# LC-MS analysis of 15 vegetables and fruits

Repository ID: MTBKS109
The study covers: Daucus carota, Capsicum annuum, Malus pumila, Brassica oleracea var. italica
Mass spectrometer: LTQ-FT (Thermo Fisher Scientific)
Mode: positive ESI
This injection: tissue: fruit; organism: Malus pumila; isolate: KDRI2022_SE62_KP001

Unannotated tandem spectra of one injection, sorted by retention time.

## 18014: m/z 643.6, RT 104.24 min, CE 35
mass = [335.5,625.4,585.6,583.6,336.5,295.2,562.4,425.3,308.6,594.3,249.2,363.4,483.4,599.7]
int = [1.00,0.62,0.49,0.26,0.23,0.18,0.17,0.16,0.15,0.13,0.13,0.12,0.12,0.12]

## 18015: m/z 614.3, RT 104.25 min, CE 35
mass = [596.6,564.4,595.7,567.6,307.4,333.2,540.5,380.1,572.3,597.4,329.4,368.7,325.2,412.3]
int = [1.00,0.86,0.83,0.75,0.66,0.61,0.55,0.48,0.45,0.38,0.36,0.34,0.33,0.31]

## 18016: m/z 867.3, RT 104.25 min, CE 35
mass = [867.5,823.1,848.7,809.7,822.0,603.6,356.0,505.9,697.6,799.6,757.5,838.6,325.6,723.8]
int = [1.00,0.72,0.55,0.50,0.45,0.40,0.36,0.35,0.33,0.33,0.27,0.27,0.27,0.25]

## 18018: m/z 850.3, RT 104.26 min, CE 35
mass = [789.8,717.5,849.9,831.6,832.9,764.5,787.7,792.7,800.5,709.6,459.2,761.6,803.6,475.1]
int = [1.00,0.96,0.74,0.73,0.53,0.45,0.44,0.43,0.43,0.41,0.35,0.34,0.33,0.32]

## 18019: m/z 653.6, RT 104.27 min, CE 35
mass = [383.3,384.4,215.1,201.1,389.4,401.3,636.7,605.2,369.2,635.8,372.9,355.2,187.1,371.3]
int = [1.00,0.42,0.29,0.27,0.23,0.23,0.23,0.21,0.21,0.20,0.19,0.18,0.17,0.16]

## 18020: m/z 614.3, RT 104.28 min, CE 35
mass = [596.3,597.3,567.4,307.5,209.2,525.4,352.1,583.3,265.3,595.4,555.6,327.3,582.4,442.3]
int = [1.00,0.86,0.75,0.64,0.57,0.53,0.53,0.52,0.49,0.48,0.47,0.46,0.44,0.43]

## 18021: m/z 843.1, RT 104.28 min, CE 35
mass = [824.8,784.8,825.5,710.5,744.8,529.4,752.4,797.8,796.6,782.4,337.2,345.3,770.9,474.4]
int = [1.00,0.68,0.50,0.49,0.35,0.34,0.33,0.32,0.32,0.29,0.29,0.28,0.25,0.23]

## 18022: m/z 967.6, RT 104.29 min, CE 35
mass = [683.4,687.5,805.7,521.3]
int = [1.00,0.40,0.07,0.06]

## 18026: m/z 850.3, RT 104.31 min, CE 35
mass = [831.6,818.5,805.8,749.4,789.8,832.6,785.5,703.6,669.2,787.0,800.6,595.7,567.2,576.7]
int = [1.00,0.55,0.48,0.45,0.44,0.44,0.40,0.32,0.31,0.28,0.28,0.27,0.25,0.24]

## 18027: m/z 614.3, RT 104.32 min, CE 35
mass = [596.6,307.4,595.6,597.5,546.5,564.2,323.2,568.7,331.4,567.5,526.2,565.2,555.4,549.9]
int = [1.00,0.75,0.72,0.63,0.60,0.56,0.53,0.52,0.51,0.49,0.46,0.41,0.40,0.38]

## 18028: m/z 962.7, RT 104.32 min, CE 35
mass = [888.6,874.7,902.7,854.2,912.7,649.7,859.8,405.3,534.4,329.4,881.8,478.4,896.3,944.2]
int = [1.00,0.70,0.65,0.65,0.65,0.60,0.48,0.42,0.41,0.38,0.37,0.36,0.34,0.34]

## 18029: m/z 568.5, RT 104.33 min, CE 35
mass = [550.6,551.6,330.3,519.2]
int = [1.00,0.13,0.12,0.08]

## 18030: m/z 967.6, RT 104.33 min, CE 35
mass = [683.5,687.5,805.7,521.4,525.6]
int = [1.00,0.46,0.09,0.06,0.04]

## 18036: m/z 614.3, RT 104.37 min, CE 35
mass = [307.5,596.6,595.8,568.3,546.8,335.1,556.5,554.6,597.4,552.6,582.2,509.5,331.7,569.5]
int = [1.00,0.98,0.58,0.49,0.39,0.34,0.30,0.28,0.28,0.28,0.27,0.27,0.25,0.25]

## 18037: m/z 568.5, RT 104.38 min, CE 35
mass = [550.6,551.7,330.3,519.3]
int = [1.00,0.15,0.13,0.07]

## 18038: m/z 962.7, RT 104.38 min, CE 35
mass = [944.8,944.0,332.5,615.9,788.7,894.2,902.1,918.0,899.9,919.0,550.4,789.9,857.1,646.2]
int = [1.00,0.53,0.52,0.50,0.47,0.43,0.42,0.41,0.39,0.36,0.33,0.33,0.32,0.27]

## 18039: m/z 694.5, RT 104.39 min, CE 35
mass = [663.4,607.4,675.7]
int = [1.00,0.08,0.05]

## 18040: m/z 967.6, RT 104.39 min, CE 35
mass = [683.4,687.5,805.7,521.4]
int = [1.00,0.38,0.09,0.07]

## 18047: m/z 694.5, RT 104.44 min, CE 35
mass = [663.5,662.8,607.3]
int = [1.00,0.11,0.09]

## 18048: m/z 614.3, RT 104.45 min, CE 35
mass = [595.5,596.5,307.4,408.3,333.3,550.5,568.3,555.5,582.4,359.5,569.7,368.2,564.5,396.2]
int = [1.00,0.65,0.57,0.53,0.46,0.44,0.36,0.36,0.32,0.32,0.32,0.31,0.30,0.30]

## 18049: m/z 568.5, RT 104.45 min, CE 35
mass = [550.6,330.3,519.4,551.6]
int = [1.00,0.10,0.09,0.08]

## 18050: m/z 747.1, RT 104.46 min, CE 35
mass = [686.7,728.4,729.7,687.5,697.7,615.2,689.7,679.4,295.3,465.2,697.0,353.3,659.7,485.6]
int = [1.00,0.80,0.51,0.32,0.30,0.23,0.20,0.19,0.18,0.18,0.18,0.18,0.18,0.17]

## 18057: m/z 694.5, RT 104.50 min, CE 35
mass = [663.3,607.2]
int = [1.00,0.05]

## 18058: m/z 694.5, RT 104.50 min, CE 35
mass = [663.4,664.4,607.3,608.4]
int = [1.00,0.62,0.06,0.06]

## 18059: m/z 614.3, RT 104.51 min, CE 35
mass = [595.5,307.4,567.7,596.5,564.3,569.5,466.3,582.2,528.4,525.5,546.5,496.4,539.3,469.4]
int = [1.00,0.84,0.71,0.69,0.66,0.48,0.41,0.41,0.40,0.39,0.35,0.32,0.31,0.30]

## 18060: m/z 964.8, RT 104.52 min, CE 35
mass = [946.7,362.4,965.0,832.8,826.2,630.4,915.2,914.6,548.2,936.7,692.6,716.4,777.6,788.3]
int = [1.00,0.51,0.46,0.43,0.41,0.39,0.38,0.35,0.35,0.35,0.34,0.34,0.33,0.33]

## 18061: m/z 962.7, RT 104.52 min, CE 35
mass = [943.9,487.7,395.4,333.0,904.5,657.6,916.7,733.6,807.9,944.6,441.3,385.3,901.7,888.9]
int = [1.00,0.60,0.58,0.56,0.51,0.51,0.50,0.45,0.38,0.37,0.36,0.35,0.35,0.32]

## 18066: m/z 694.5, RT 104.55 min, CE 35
mass = [663.4,664.4,607.3,645.4]
int = [1.00,0.42,0.09,0.05]

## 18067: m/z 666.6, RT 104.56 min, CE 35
mass = [649.6,633.4,519.3,311.4,535.5,593.5,479.4,621.3,649.0,493.0,255.2,607.5,609.6,405.2]
int = [1.00,0.41,0.41,0.38,0.37,0.37,0.35,0.34,0.32,0.26,0.26,0.26,0.25,0.24]

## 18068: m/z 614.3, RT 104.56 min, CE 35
mass = [595.6,550.4,596.5,556.4,555.5,564.2,451.2,539.6,567.4,597.4,307.4,349.4,551.3,305.4]
int = [1.00,0.59,0.59,0.57,0.48,0.47,0.47,0.45,0.44,0.43,0.38,0.38,0.36,0.33]

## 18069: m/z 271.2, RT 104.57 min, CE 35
mass = [253.2,271.3,168.9,185.3,187.1,189.1,199.1,177.1,225.2,242.9,154.7,254.2,186.3,159.0]
int = [1.00,0.94,0.76,0.75,0.58,0.57,0.54,0.47,0.47,0.41,0.38,0.36,0.30,0.24]

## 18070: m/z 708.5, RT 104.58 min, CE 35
mass = [663.5,607.3]
int = [1.00,0.17]

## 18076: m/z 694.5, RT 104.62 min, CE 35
mass = [663.3,664.4,607.4]
int = [1.00,0.53,0.05]

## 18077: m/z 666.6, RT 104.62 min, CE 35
mass = [617.3,648.6,634.7,606.5,635.5,311.3,592.5,599.3,632.5,534.8,649.7,647.8,620.1,420.3]
int = [1.00,0.90,0.76,0.74,0.73,0.69,0.63,0.58,0.44,0.40,0.37,0.36,0.35,0.32]

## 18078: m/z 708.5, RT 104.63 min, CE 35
mass = [663.4,607.4,689.5]
int = [1.00,0.18,0.05]

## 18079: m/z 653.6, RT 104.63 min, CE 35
mass = [383.3,635.5,621.6,401.3,603.5,201.1,565.4,579.4,593.4,214.9,371.1,351.2,341.3,369.4]
int = [1.00,0.80,0.34,0.32,0.26,0.25,0.24,0.22,0.22,0.21,0.19,0.17,0.16,0.16]

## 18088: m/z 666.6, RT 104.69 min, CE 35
mass = [648.6,634.4,635.4,406.1,599.4,610.5,617.1,647.9,311.4,606.5,554.4,617.7,592.2,492.4]
int = [1.00,0.55,0.41,0.29,0.27,0.26,0.24,0.21,0.18,0.18,0.17,0.16,0.15,0.15]

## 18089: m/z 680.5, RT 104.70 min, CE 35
mass = [662.5,661.6,648.9,605.2,631.4,630.6,561.6,619.6,507.6,476.7,491.5,624.2,622.7,420.3]
int = [1.00,0.67,0.54,0.47,0.37,0.28,0.26,0.25,0.24,0.24,0.23,0.23,0.22,0.22]

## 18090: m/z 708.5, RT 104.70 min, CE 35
mass = [663.4,607.3]
int = [1.00,0.15]

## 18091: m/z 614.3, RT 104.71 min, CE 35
mass = [564.5,307.3,596.1,597.6,333.4,596.9,555.5,554.3,567.9,264.8,288.1,572.3,513.5,522.6]
int = [1.00,0.97,0.97,0.81,0.79,0.71,0.65,0.64,0.63,0.53,0.52,0.52,0.51,0.48]

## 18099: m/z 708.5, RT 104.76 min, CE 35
mass = [663.4,607.3]
int = [1.00,0.16]

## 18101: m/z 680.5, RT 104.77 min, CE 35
mass = [662.5,661.5,592.5,630.6,649.3,631.3,634.4,613.6,648.4,624.5,409.0,621.5,460.4,447.4]
int = [1.00,0.53,0.28,0.25,0.24,0.23,0.22,0.21,0.18,0.14,0.14,0.13,0.13,0.13]

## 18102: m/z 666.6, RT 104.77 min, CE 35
mass = [648.2,617.5,610.3,630.5,634.5,606.4,635.3,649.0,585.5,592.5,311.3,599.6,609.4,571.6]
int = [1.00,0.81,0.71,0.68,0.60,0.56,0.56,0.54,0.52,0.47,0.47,0.43,0.36,0.36]

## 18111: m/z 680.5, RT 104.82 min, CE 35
mass = [631.6,662.6,630.6,620.5,649.4,591.2,661.4,613.0,564.3,634.5,606.5,616.5,617.6,533.5]
int = [1.00,0.97,0.65,0.57,0.56,0.56,0.52,0.46,0.43,0.42,0.41,0.40,0.39,0.35]

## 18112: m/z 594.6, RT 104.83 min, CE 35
mass = [576.6,330.3,577.6]
int = [1.00,0.10,0.06]

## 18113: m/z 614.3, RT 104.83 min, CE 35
mass = [567.6,595.6,307.3,596.4,331.2,556.4,540.2,583.7,525.7,565.3,597.6,306.2,441.5,597.0]
int = [1.00,0.80,0.65,0.61,0.46,0.38,0.35,0.32,0.31,0.31,0.29,0.29,0.28,0.28]

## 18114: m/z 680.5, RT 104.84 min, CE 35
mass = [631.3,649.5,663.6,621.3,662.6,547.3,493.4,617.3,623.4,607.0,477.3,329.2,635.4,417.3]
int = [1.00,0.88,0.70,0.69,0.45,0.41,0.40,0.37,0.36,0.35,0.30,0.29,0.29,0.26]

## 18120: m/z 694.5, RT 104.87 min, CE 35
mass = [663.3,607.4]
int = [1.00,0.07]

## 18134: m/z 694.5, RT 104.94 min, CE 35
mass = [663.4,607.4]
int = [1.00,0.07]

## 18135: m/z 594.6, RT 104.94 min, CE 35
mass = [576.6,330.3,577.7]
int = [1.00,0.11,0.07]

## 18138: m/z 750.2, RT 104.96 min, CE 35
mass = [731.5,718.6,663.3,691.5,665.1,732.4,689.4,607.4,690.5,700.5,575.5,715.0,675.5,601.2]
int = [1.00,0.70,0.69,0.53,0.51,0.38,0.38,0.34,0.33,0.30,0.29,0.29,0.28,0.27]

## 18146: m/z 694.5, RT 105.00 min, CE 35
mass = [663.4,607.4]
int = [1.00,0.06]

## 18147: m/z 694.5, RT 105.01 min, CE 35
mass = [663.4,664.4,607.4]
int = [1.00,0.60,0.06]

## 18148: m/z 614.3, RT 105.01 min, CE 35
mass = [307.5,595.6,567.7,555.6,528.6,582.3,333.5,483.3,381.4,551.7,596.5,441.2,539.8,564.4]
int = [1.00,0.62,0.31,0.31,0.30,0.29,0.27,0.23,0.23,0.22,0.22,0.21,0.20,0.19]

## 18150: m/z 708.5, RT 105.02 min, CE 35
mass = [663.4,664.4,607.3,608.5]
int = [1.00,0.36,0.12,0.04]

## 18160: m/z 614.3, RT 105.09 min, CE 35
mass = [595.8,336.1,597.1]
int = [1.00,0.90,0.64]

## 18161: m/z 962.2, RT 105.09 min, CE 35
mass = [599.7]
int = [1.00]

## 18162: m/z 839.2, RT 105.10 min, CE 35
mass = [678.0,820.8,821.7,780.3,608.3]
int = [1.00,0.91,0.89,0.79,0.18]

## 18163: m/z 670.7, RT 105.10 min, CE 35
mass = [635.8,656.2,653.3,626.4,620.8,671.0,445.2,282.8,255.3,598.8]
int = [1.00,0.43,0.41,0.37,0.35,0.24,0.22,0.20,0.11,0.11]

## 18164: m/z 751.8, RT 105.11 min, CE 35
mass = [466.5,659.3,571.3,439.6,734.2]
int = [1.00,0.95,0.86,0.72,0.71]
